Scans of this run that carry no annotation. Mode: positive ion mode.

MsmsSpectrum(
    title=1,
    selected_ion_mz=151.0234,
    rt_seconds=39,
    x=np.array([66.018, 67.021, 68.015, 68.982, 69.984, 70.980, 82.014, 83.013, 86.991, 87.998, 88.993, 96.988, 100.024, 101.019, 105.004, 110.009, 111.014, 112.007, 128.020, 129.017, 130.022]),
    height=np.array([39, 4, 5, 100, 15, 15, 28, 4, 36, 8, 5, 29, 6, 6, 5, 50, 6, 10, 39, 4, 6])
)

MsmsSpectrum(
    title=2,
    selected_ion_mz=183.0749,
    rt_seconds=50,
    x=np.array([61.028, 69.034, 71.049, 73.052, 81.033, 83.049, 85.029, 87.042, 99.054, 103.037, 106.064, 111.047, 126.970, 164.069]),
    height=np.array([10, 100, 8, 5, 5, 23, 21, 8, 7, 5, 5, 8, 6, 12])
)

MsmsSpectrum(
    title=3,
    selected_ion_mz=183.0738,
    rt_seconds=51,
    x=np.array([61.028, 65.039, 69.033, 71.049, 73.026, 79.055, 81.034, 81.075, 83.048, 84.051, 85.027, 87.040, 91.055, 95.061, 99.042, 103.043, 107.051, 109.024, 111.045, 119.048, 123.041, 136.073, 137.060, 166.063]),
    height=np.array([8, 5, 100, 7, 6, 5, 14, 4, 20, 5, 35, 11, 11, 7, 10, 6, 6, 6, 8, 8, 5, 5, 5, 5])
)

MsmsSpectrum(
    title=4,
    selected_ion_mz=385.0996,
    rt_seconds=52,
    x=np.array([137.066, 203.055, 205.067, 205.197]),
    height=np.array([4, 12, 100, 3])
)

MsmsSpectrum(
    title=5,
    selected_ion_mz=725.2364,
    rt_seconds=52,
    x=np.array([119.049, 123.042, 145.051, 147.045, 163.061, 165.055, 166.059, 183.065, 184.068, 201.074, 267.090, 309.094, 365.116]),
    height=np.array([3, 11, 4, 4, 5, 66, 5, 100, 9, 8, 8, 6, 5])
)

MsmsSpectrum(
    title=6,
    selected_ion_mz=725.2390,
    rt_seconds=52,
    x=np.array([119.048, 123.044, 137.060, 145.049, 147.045, 163.058, 165.055, 166.057, 183.066, 184.068, 201.077, 267.085, 309.096, 327.108, 345.119, 347.111, 365.113]),
    height=np.array([3, 12, 4, 5, 4, 7, 66, 7, 100, 9, 10, 9, 5, 4, 6, 3, 3])
)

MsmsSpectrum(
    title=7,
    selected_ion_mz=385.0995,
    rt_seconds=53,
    x=np.array([85.024, 121.002, 139.002, 161.062, 203.051, 205.068]),
    height=np.array([49, 28, 65, 27, 27, 100])
)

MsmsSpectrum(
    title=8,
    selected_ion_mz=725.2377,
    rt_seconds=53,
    x=np.array([119.050, 123.044, 137.060, 145.048, 147.045, 163.059, 165.055, 166.060, 183.065, 184.069, 201.077, 267.086, 309.095, 327.105, 345.122, 347.116]),
    height=np.array([3, 11, 4, 4, 5, 5, 61, 5, 100, 10, 10, 9, 6, 3, 3, 3])
)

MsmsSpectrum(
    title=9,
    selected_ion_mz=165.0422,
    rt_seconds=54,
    x=np.array([65.039, 66.045, 67.055, 68.997, 71.012, 77.037, 78.048, 79.053, 80.056, 81.035, 81.070, 85.045, 89.038, 90.039, 91.054, 92.059, 93.038, 94.040, 95.048, 103.053, 107.051, 108.053, 109.066, 119.046, 120.078, 123.042, 134.040, 137.059]),
    height=np.array([14, 9, 15, 7, 10, 20, 11, 95, 8, 12, 34, 8, 21, 8, 100, 9, 8, 19, 11, 11, 12, 5, 6, 14, 5, 6, 5, 5])
)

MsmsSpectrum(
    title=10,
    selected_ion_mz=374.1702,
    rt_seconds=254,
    x=np.array([91.039, 95.023, 103.039, 105.034, 106.040, 137.059, 138.061, 141.017, 145.051, 177.094, 179.073, 197.092, 197.130]),
    height=np.array([4, 5, 5, 70, 4, 100, 5, 11, 5, 5, 13, 11, 4])
)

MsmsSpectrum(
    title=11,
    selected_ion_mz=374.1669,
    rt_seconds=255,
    x=np.array([85.028, 97.028, 105.035, 106.051, 127.038, 137.060, 138.067, 141.017, 145.049, 179.069, 197.081]),
    height=np.array([12, 5, 72, 5, 5, 100, 5, 7, 7, 10, 8])
)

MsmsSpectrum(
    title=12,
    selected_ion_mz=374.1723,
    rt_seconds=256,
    x=np.array([85.027, 105.034, 106.035, 113.021, 123.048, 127.043, 137.060, 138.066, 141.020, 145.049, 179.080, 197.084]),
    height=np.array([23, 72, 5, 11, 7, 8, 100, 8, 9, 8, 14, 6])
)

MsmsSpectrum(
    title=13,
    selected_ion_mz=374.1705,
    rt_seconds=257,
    x=np.array([85.027, 86.029, 97.029, 105.034, 106.038, 127.034, 137.060, 138.065, 145.052, 145.088, 179.070, 197.083]),
    height=np.array([13, 4, 6, 54, 9, 6, 100, 8, 6, 4, 7, 8])
)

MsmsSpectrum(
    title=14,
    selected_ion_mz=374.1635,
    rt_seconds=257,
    x=np.array([85.027, 105.034, 123.044, 127.039, 137.060, 141.019, 179.070, 197.076, 219.077]),
    height=np.array([12, 54, 5, 6, 100, 11, 16, 4, 4])
)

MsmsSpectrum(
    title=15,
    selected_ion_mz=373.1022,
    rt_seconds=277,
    x=np.array([77.036, 105.033, 106.037, 124.043, 141.019, 159.029, 179.070, 197.082, 197.181, 267.107, 281.113]),
    height=np.array([6, 100, 18, 7, 17, 4, 42, 11, 4, 4, 4])
)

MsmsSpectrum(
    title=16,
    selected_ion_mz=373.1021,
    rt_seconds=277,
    x=np.array([85.030, 101.031, 105.033, 106.038, 113.018, 123.042, 141.018, 179.071, 197.076]),
    height=np.array([4, 4, 100, 8, 4, 4, 7, 22, 13])
)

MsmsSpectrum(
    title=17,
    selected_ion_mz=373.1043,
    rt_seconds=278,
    x=np.array([85.029, 105.033, 106.035, 113.030, 123.044, 141.021, 179.072, 180.075, 197.080, 235.034]),
    height=np.array([3, 100, 17, 3, 6, 12, 22, 5, 10, 3])
)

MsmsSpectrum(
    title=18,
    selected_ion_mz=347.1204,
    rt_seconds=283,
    x=np.array([69.034, 69.069, 71.011, 73.027, 73.064, 75.040, 85.028, 89.025, 97.033, 97.065, 99.011, 99.042, 101.024, 111.036, 113.022, 115.075, 117.027, 131.033, 141.017, 142.025, 159.028, 169.053, 171.099, 171.135, 197.045]),
    height=np.array([9, 100, 18, 20, 9, 6, 32, 6, 9, 41, 6, 6, 8, 5, 30, 10, 6, 10, 16, 5, 8, 6, 16, 9, 5])
)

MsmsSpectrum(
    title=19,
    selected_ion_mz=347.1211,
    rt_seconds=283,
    x=np.array([69.069, 70.073, 71.012, 73.027, 73.065, 85.029, 97.029, 97.063, 98.069, 99.008, 101.020, 103.039, 113.024, 123.013, 131.034, 141.015, 159.027, 171.100, 197.051, 241.123, 299.211, 312.103]),
    height=np.array([100, 23, 22, 34, 6, 31, 6, 51, 6, 6, 11, 13, 49, 6, 5, 19, 9, 26, 7, 5, 5, 5])
)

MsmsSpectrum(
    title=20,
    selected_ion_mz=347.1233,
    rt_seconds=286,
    x=np.array([69.034, 69.069, 70.076, 71.011, 71.049, 73.027, 73.062, 85.028, 97.029, 97.064, 98.067, 99.007, 99.045, 101.024, 103.038, 105.034, 113.023, 131.030, 131.058, 141.018, 159.030, 171.101, 172.101, 213.108]),
    height=np.array([5, 100, 4, 20, 5, 28, 9, 40, 5, 42, 5, 8, 6, 9, 11, 5, 52, 11, 5, 24, 11, 30, 7, 4])
)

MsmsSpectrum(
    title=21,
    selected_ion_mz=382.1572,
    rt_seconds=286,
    x=np.array([69.069, 70.071, 85.029, 97.065, 113.025, 115.075, 141.018, 142.049, 147.113, 163.038, 164.083, 171.102, 172.105, 189.114, 190.115, 241.160, 271.201]),
    height=np.array([100, 7, 6, 31, 6, 36, 30, 7, 5, 29, 5, 100, 11, 34, 7, 5, 5])
)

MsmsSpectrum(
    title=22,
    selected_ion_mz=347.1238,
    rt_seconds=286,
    x=np.array([57.032, 69.033, 69.071, 70.074, 71.011, 73.028, 85.029, 97.028, 97.066, 98.069, 99.006, 99.045, 101.024, 103.043, 113.023, 117.017, 131.033, 141.018, 141.055, 159.028, 169.047, 171.101, 173.103, 199.103, 205.072, 213.116, 215.058, 265.091]),
    height=np.array([5, 5, 100, 8, 19, 25, 47, 10, 54, 4, 10, 5, 14, 9, 49, 4, 14, 37, 6, 13, 4, 33, 3, 5, 4, 7, 4, 4])
)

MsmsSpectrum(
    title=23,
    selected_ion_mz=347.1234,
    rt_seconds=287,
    x=np.array([57.044, 69.070, 70.071, 71.013, 73.029, 85.028, 86.029, 97.028, 97.066, 99.007, 99.044, 101.022, 103.040, 113.024, 115.076, 121.102, 131.035, 141.020, 145.061, 157.051, 159.028, 171.102, 172.107, 215.055, 216.054, 219.119]),
    height=np.array([4, 100, 9, 18, 18, 37, 5, 14, 39, 7, 4, 13, 5, 41, 5, 3, 11, 14, 3, 4, 6, 21, 5, 4, 4, 4])
)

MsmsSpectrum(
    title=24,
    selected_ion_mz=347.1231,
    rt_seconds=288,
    x=np.array([69.032, 69.069, 70.075, 71.012, 73.030, 73.065, 85.028, 87.051, 95.009, 97.030, 97.067, 98.065, 99.009, 99.047, 101.023, 103.039, 113.023, 115.073, 131.032, 141.017, 145.048, 149.044, 159.031, 159.060, 163.033, 171.101]),
    height=np.array([15, 100, 12, 15, 18, 13, 52, 5, 5, 13, 31, 7, 11, 7, 13, 9, 52, 10, 19, 27, 7, 4, 11, 6, 5, 52])
)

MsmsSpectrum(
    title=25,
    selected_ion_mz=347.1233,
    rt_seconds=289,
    x=np.array([67.052, 69.070, 70.071, 71.014, 73.027, 81.069, 83.049, 85.029, 97.026, 97.063, 101.023, 103.038, 113.023, 114.022, 115.076, 131.033, 139.074, 141.016, 145.057, 157.083, 159.025, 171.099, 254.114, 255.139]),
    height=np.array([9, 100, 21, 12, 50, 6, 5, 48, 12, 44, 10, 27, 45, 5, 6, 13, 8, 27, 8, 5, 13, 34, 5, 5])
)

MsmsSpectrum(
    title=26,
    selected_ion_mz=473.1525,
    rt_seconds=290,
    x=np.array([85.027, 163.039, 164.043, 177.051, 181.050, 307.079, 325.091]),
    height=np.array([6, 100, 14, 4, 9, 4, 12])
)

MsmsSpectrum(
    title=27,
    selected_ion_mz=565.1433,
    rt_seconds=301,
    x=np.array([325.074, 379.076, 391.085, 397.099, 409.089, 410.103, 415.102, 427.103, 428.097, 433.126, 439.098, 445.103, 457.109, 458.130, 469.115, 475.110, 481.108, 481.168, 482.104, 493.110, 499.123, 500.140, 511.116, 512.122, 529.129, 530.126, 547.140, 548.148]),
    height=np.array([19, 37, 14, 25, 86, 14, 17, 100, 20, 11, 17, 29, 38, 13, 22, 19, 42, 18, 12, 23, 39, 15, 43, 14, 68, 13, 41, 18])
)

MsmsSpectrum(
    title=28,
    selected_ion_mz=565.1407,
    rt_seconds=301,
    x=np.array([325.062, 379.077, 391.080, 397.091, 397.136, 398.097, 409.092, 410.098, 427.101, 428.102, 433.084, 445.112, 451.099, 457.107, 458.107, 469.118, 475.111, 481.113, 482.117, 493.105, 499.119, 500.126, 511.123, 512.123, 529.131, 530.131, 547.146, 548.140]),
    height=np.array([17, 46, 16, 19, 11, 10, 73, 12, 100, 18, 15, 30, 20, 33, 12, 16, 21, 23, 13, 20, 41, 13, 49, 24, 74, 33, 44, 14])
)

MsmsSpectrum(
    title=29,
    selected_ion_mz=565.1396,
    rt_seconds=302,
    x=np.array([325.069, 355.083, 379.080, 380.083, 391.082, 397.089, 409.091, 410.104, 421.096, 427.105, 428.103, 439.094, 445.108, 451.111, 457.113, 469.109, 470.117, 475.118, 481.111, 493.106, 499.121, 500.120, 511.122, 512.117, 529.131, 530.135, 547.140, 548.141]),
    height=np.array([19, 16, 23, 9, 19, 28, 53, 13, 9, 100, 17, 14, 31, 15, 20, 14, 10, 18, 26, 13, 34, 9, 37, 14, 45, 20, 25, 16])
)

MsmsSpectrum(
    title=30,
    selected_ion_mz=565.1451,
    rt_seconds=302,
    x=np.array([325.080, 337.064, 379.082, 391.083, 397.092, 409.090, 410.093, 415.106, 427.105, 428.111, 439.092, 445.126, 451.098, 457.110, 469.107, 475.108, 481.118, 482.116, 493.111, 499.122, 500.121, 511.123, 512.134, 529.130, 530.145, 547.140, 548.143, 549.152]),
    height=np.array([17, 11, 39, 25, 17, 100, 29, 16, 84, 21, 14, 22, 11, 29, 18, 13, 27, 15, 35, 34, 13, 78, 23, 67, 14, 50, 19, 13])
)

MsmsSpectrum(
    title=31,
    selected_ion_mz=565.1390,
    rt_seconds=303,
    x=np.array([307.060, 337.072, 355.080, 379.084, 391.082, 397.095, 409.091, 410.093, 415.079, 427.105, 428.112, 433.113, 439.101, 445.112, 457.110, 458.107, 469.106, 475.108, 481.103, 481.178, 493.104, 499.119, 511.121, 512.123, 529.130, 530.132, 547.141, 548.135]),
    height=np.array([11, 11, 12, 26, 12, 16, 59, 15, 13, 100, 24, 15, 17, 34, 26, 11, 25, 13, 21, 11, 14, 27, 53, 14, 48, 25, 25, 11])
)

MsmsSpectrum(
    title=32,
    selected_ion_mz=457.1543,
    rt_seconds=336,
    x=np.array([147.044, 148.047, 149.097, 163.085, 165.055, 291.087, 309.090, 310.101]),
    height=np.array([100, 16, 4, 3, 4, 8, 11, 4])
)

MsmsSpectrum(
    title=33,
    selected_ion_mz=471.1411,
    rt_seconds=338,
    x=np.array([71.049, 81.041, 85.027, 93.067, 129.060, 130.060, 131.063, 147.044, 159.107, 163.039, 164.041, 177.059, 182.046, 191.044, 215.126, 325.092]),
    height=np.array([28, 6, 38, 4, 17, 5, 7, 14, 5, 100, 13, 4, 4, 7, 4, 10])
)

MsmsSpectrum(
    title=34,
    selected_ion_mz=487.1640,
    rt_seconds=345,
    x=np.array([131.096, 145.033, 148.036, 177.055, 178.056, 195.066, 306.090, 321.093, 321.267, 339.107]),
    height=np.array([4, 6, 4, 100, 14, 6, 4, 8, 4, 16])
)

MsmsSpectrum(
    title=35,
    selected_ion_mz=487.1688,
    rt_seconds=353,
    x=np.array([145.025, 177.055, 178.059, 195.067, 321.097, 339.106]),
    height=np.array([4, 100, 13, 5, 5, 15])
)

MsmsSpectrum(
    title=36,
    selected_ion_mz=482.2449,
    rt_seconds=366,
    x=np.array([73.028, 97.029, 98.030, 107.084, 109.098, 115.038, 133.048, 135.117, 145.051, 153.127, 154.128, 163.039, 164.041]),
    height=np.array([7, 5, 6, 6, 6, 15, 17, 10, 6, 100, 15, 8, 12])
)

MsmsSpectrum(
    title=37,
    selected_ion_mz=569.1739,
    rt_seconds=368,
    x=np.array([151.079, 177.055, 178.057, 195.065, 207.100, 213.073, 339.107, 389.111]),
    height=np.array([4, 100, 12, 24, 3, 4, 4, 3])
)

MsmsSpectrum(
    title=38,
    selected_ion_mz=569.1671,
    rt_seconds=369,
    x=np.array([86.084, 163.035, 177.053, 178.056, 195.064, 220.134]),
    height=np.array([3, 3, 100, 12, 11, 3])
)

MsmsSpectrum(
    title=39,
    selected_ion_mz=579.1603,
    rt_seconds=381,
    x=np.array([71.055, 85.028, 129.051, 177.077, 271.057, 272.062, 433.108, 434.121, 558.260, 579.167]),
    height=np.array([7, 7, 4, 4, 100, 14, 39, 13, 4, 6])
)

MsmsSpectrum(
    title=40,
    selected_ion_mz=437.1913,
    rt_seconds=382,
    x=np.array([81.069, 93.070, 95.086, 123.117, 141.019, 141.125, 151.109, 169.124, 170.126, 243.155, 346.152]),
    height=np.array([18, 6, 6, 54, 13, 10, 15, 100, 16, 10, 6])
)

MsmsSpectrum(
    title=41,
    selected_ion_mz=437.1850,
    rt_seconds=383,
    x=np.array([79.065, 81.071, 85.023, 89.059, 95.085, 97.063, 99.077, 123.118, 141.016, 141.130, 151.116, 169.121, 170.124, 243.157, 345.154]),
    height=np.array([4, 19, 6, 6, 12, 10, 6, 49, 6, 5, 10, 100, 23, 9, 7])
)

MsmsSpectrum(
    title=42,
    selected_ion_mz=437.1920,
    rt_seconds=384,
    x=np.array([67.056, 69.071, 81.068, 85.065, 95.088, 97.065, 98.072, 107.081, 123.116, 141.019, 141.126, 151.110, 153.121, 163.041, 169.122, 170.126, 187.138, 227.125, 345.163]),
    height=np.array([7, 5, 19, 7, 13, 13, 4, 6, 51, 10, 4, 13, 5, 5, 100, 11, 6, 5, 4])
)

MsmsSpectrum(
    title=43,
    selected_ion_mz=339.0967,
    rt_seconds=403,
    x=np.array([69.031, 85.028, 93.065, 97.033, 117.035, 145.029, 147.039, 149.061, 177.056, 178.057, 195.066, 262.109]),
    height=np.array([3, 4, 3, 4, 8, 35, 3, 6, 100, 11, 3, 5])
)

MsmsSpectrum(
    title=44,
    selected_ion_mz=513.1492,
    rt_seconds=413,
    x=np.array([71.048, 85.028, 111.044, 129.054, 147.065, 163.039, 164.042, 367.105]),
    height=np.array([9, 12, 3, 10, 5, 100, 11, 8])
)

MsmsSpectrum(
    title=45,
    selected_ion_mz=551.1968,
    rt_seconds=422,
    x=np.array([57.034, 163.039, 164.042, 181.053, 181.137, 325.088, 326.087, 326.142]),
    height=np.array([4, 100, 20, 8, 4, 20, 4, 5])
)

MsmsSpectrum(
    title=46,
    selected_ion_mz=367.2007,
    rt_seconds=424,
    x=np.array([127.037, 135.041, 145.027, 163.039, 164.044, 181.047, 185.096, 189.053, 203.071, 213.117, 221.077, 221.174, 229.091, 232.123, 243.105, 257.229, 313.180, 329.197, 331.193, 332.227, 347.160]),
    height=np.array([6, 10, 11, 100, 15, 7, 5, 5, 21, 5, 16, 5, 5, 7, 8, 5, 10, 6, 16, 10, 5])
)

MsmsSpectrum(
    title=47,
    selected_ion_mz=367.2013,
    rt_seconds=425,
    x=np.array([69.066, 81.062, 127.044, 145.028, 163.038, 164.040, 181.049, 189.052, 203.072, 204.189, 206.098, 207.068, 215.067, 217.083, 221.082, 222.086, 229.085, 243.112, 269.180, 303.153, 313.172, 314.198, 331.186, 332.201]),
    height=np.array([5, 4, 7, 4, 100, 8, 5, 8, 15, 4, 5, 9, 4, 5, 23, 7, 4, 4, 5, 5, 28, 5, 20, 6])
)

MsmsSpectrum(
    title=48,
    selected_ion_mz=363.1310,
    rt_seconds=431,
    x=np.array([81.064, 83.047, 91.047, 95.086, 109.064, 123.081, 125.062, 143.117, 145.027, 146.030, 151.075, 177.055, 177.111, 178.057, 195.072, 244.110]),
    height=np.array([10, 8, 4, 11, 8, 28, 7, 4, 27, 6, 14, 100, 7, 14, 4, 4])
)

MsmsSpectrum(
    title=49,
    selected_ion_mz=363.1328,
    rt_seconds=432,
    x=np.array([79.053, 81.070, 82.072, 83.048, 91.064, 95.088, 105.070, 109.064, 123.082, 125.060, 126.061, 145.028, 146.029, 151.075, 152.078, 169.091, 177.055, 178.059]),
    height=np.array([4, 8, 3, 11, 3, 9, 5, 8, 13, 24, 3, 23, 5, 18, 5, 4, 100, 16])
)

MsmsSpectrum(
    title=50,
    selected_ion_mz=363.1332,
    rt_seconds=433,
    x=np.array([79.055, 81.068, 83.050, 88.089, 93.070, 95.087, 105.066, 109.065, 117.035, 121.062, 123.081, 124.082, 125.063, 127.073, 145.031, 149.155, 151.073, 169.094, 177.054, 178.057, 193.066, 195.059, 200.156]),
    height=np.array([5, 16, 8, 5, 3, 12, 7, 3, 4, 4, 29, 4, 8, 4, 16, 3, 28, 10, 100, 22, 3, 4, 4])
)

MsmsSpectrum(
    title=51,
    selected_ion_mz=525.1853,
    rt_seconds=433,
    x=np.array([81.071, 95.083, 123.081, 124.086, 125.057, 127.040, 145.030, 151.074, 152.078, 169.085, 170.087, 177.055, 177.133, 178.053, 179.065, 185.121, 191.056, 195.064, 295.119, 313.127, 357.120]),
    height=np.array([5, 9, 19, 5, 24, 8, 7, 59, 7, 45, 11, 100, 5, 11, 6, 5, 6, 8, 7, 7, 6])
)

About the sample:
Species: Eremophila decipiens
MS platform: micrOTOF-Q II
Preparation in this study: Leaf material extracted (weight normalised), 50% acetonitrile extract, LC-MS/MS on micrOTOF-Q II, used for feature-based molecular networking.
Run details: material: leaf extract; setting: eremean; phylogenetic clade: h14
Data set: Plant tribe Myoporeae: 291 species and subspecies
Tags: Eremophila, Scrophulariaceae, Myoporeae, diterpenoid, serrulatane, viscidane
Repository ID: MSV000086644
